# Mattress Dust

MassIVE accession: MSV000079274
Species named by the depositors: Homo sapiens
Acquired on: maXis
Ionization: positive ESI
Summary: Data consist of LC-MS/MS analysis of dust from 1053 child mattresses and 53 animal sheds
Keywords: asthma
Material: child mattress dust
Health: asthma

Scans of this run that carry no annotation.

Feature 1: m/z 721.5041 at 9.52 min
strong (>30%): 721.505

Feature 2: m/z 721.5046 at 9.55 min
strong (>30%): 721.504
weak (<5%): 720.106

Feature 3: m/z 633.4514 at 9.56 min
strong (>30%): 633.453
weak (<5%): 632.387 633.063

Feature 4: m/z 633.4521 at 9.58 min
strong (>30%): 633.451
weak (<5%): 144.077

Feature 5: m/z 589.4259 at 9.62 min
strong (>30%): 589.426
weak (<5%): 341.300

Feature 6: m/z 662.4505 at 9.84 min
strong (>30%): 661.449 662.451
weak (<5%): 661.353 662.375

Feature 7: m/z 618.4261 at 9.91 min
strong (>30%): 617.422 618.427

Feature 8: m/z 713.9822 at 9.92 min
strong (>30%): 133.085 144.077 155.178 166.089 177.111 188.101 221.137 232.126 289.157 333.183 377.213 421.244
medium (5-30%): 178.113 210.112 479.236 487.324

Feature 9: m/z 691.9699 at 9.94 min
strong (>30%): 133.084 144.076 166.087 177.112 188.102 210.118 221.139 313.307 375.208 377.213 421.242
medium (5-30%): 232.124 289.161 300.221 333.188 457.314 471.320

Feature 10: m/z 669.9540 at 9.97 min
strong (>30%): 133.085 144.075 166.088 177.110 188.100 333.185
medium (5-30%): 210.112 221.136 377.207 419.224 421.242 657.357

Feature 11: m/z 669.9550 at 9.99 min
strong (>30%): 133.085 144.076 177.111 188.100
medium (5-30%): 155.096 166.087 232.127 265.163 311.296 333.187 377.209 657.372

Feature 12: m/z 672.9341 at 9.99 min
strong (>30%): 672.933
medium (5-30%): 133.085 144.075 221.133 421.238

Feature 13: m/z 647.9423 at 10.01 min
strong (>30%): 133.085 144.076 166.086 177.110 188.101 210.117 333.184 377.211
medium (5-30%): 102.067 124.079 131.072 134.090 161.117 175.096 221.138 232.129 289.161 311.290 457.297 569.310

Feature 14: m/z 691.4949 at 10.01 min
strong (>30%): 691.495
weak (<5%): 691.397

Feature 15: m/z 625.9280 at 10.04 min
strong (>30%): 133.086 144.076 166.088 177.112 221.138 283.260 333.186 377.209 421.237
medium (5-30%): 102.067 124.078 134.091 157.090 188.100 199.093 210.113 265.161 284.259 289.163 311.296 415.255 441.320 457.309 479.228

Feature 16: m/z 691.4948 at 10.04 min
strong (>30%): 691.494
weak (<5%): 133.087

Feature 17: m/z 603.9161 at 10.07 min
strong (>30%): 133.085 144.076 166.089 177.110 221.133 333.187 377.209 421.236
medium (5-30%): 102.071 111.115 117.089 155.095 178.109 188.100 289.161 331.169 375.195 441.310 443.294 455.327 485.356 529.381 569.313 595.328

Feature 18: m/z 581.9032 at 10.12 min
strong (>30%): 133.084 144.076 177.111 283.259 377.213
medium (5-30%): 102.068 131.072 166.089 199.124 221.138 284.263 311.288 331.161 419.221 421.239 436.219 487.320 569.317

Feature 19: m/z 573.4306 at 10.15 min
strong (>30%): 573.430

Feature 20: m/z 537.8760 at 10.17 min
strong (>30%): 133.085 144.076 166.090 177.110 188.101 221.139 283.262 333.185 377.211
medium (5-30%): 421.237 471.333 525.286 526.295

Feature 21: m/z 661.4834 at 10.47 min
strong (>30%): 661.484

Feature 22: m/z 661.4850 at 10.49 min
strong (>30%): 661.486

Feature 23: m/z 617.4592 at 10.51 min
strong (>30%): 617.460
weak (<5%): 359.028

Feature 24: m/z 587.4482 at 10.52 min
strong (>30%): 587.448
weak (<5%): 177.113

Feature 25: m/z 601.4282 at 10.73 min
strong (>30%): 601.426
medium (5-30%): 599.447

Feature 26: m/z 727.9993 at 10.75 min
strong (>30%): 133.085 144.078 166.089 177.111 188.103 333.189 421.241
medium (5-30%): 377.215

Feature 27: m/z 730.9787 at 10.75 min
strong (>30%): 730.977
medium (5-30%): 117.096 166.087 221.137 333.185 378.222 728.996

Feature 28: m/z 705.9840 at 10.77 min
strong (>30%): 133.085 144.075 166.089 177.111 377.213
medium (5-30%): 188.099 210.115 221.135 265.167 333.190 419.229 421.242 513.369 701.400

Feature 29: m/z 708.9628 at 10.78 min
strong (>30%): 708.962
medium (5-30%): 133.086 144.074 166.089 377.217
weak (<5%): 177.112 178.115 232.127 375.200

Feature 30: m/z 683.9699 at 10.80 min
strong (>30%): 133.086 144.076 166.088 177.109 221.135
medium (5-30%): 117.091 188.101 210.117 333.185 376.204 377.212 385.259 421.234 529.381

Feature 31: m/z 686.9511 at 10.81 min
strong (>30%): 686.949
medium (5-30%): 133.084 144.075 166.086 177.111 188.099
weak (<5%): 165.052 178.108 221.135 333.187 377.209 421.236 485.343

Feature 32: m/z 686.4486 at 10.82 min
strong (>30%): 686.448
medium (5-30%): 133.086 144.077 166.087 177.112 333.185
weak (<5%): 188.100 199.093 221.136 377.211 421.230 422.244 499.353

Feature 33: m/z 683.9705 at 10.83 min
strong (>30%): 133.084 144.074 166.088 177.111 377.214
medium (5-30%): 111.115 155.177 188.098 199.127 210.115 333.191 378.215 421.240 422.243 469.345

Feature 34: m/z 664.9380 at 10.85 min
strong (>30%): 664.937
medium (5-30%): 133.086 144.075 166.088 177.111 377.211
weak (<5%): 188.099 210.117 221.139 331.171 333.189 419.233 421.234 457.305 463.240 479.235 499.368 529.366

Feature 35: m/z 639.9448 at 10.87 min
strong (>30%): 133.086 144.075 166.088 177.111 188.100 333.184 377.208
medium (5-30%): 89.062 134.086 155.095 161.112 210.111 221.136 232.126 253.284 309.188 399.268 419.222 421.237 427.300 455.342 485.346 499.362 529.367 569.306 613.345

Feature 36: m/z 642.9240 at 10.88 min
strong (>30%): 642.925
medium (5-30%): 144.075
weak (<5%): 117.089 133.084 134.089 165.052 166.088 177.111 178.115 188.101 210.112 221.134 287.143 289.158 333.188 377.208 378.217 421.248 469.356 499.364 515.361

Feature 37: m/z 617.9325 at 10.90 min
strong (>30%): 133.086 144.075 166.090 177.112 221.137 615.439
medium (5-30%): 102.065 124.081 146.095 155.098 178.116 188.102 199.091 210.112 243.119 265.164 289.163 333.185 377.215 421.237 485.343 544.384 613.339 614.346

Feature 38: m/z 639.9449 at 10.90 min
strong (>30%): 133.086 144.075 166.086 177.110 210.114 221.135 333.184 377.212
medium (5-30%): 124.080 134.088 188.103 199.094 232.131 289.162 419.220 463.249 613.341

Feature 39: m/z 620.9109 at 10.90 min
strong (>30%): 620.911
medium (5-30%): 133.086 166.087 177.111 377.211
weak (<5%): 144.076 178.114 188.100 221.135 333.185 376.209 378.222 419.212 421.241 469.351 516.377 525.294 613.335

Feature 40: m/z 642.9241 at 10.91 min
strong (>30%): 642.925
medium (5-30%): 133.087 144.075 421.238
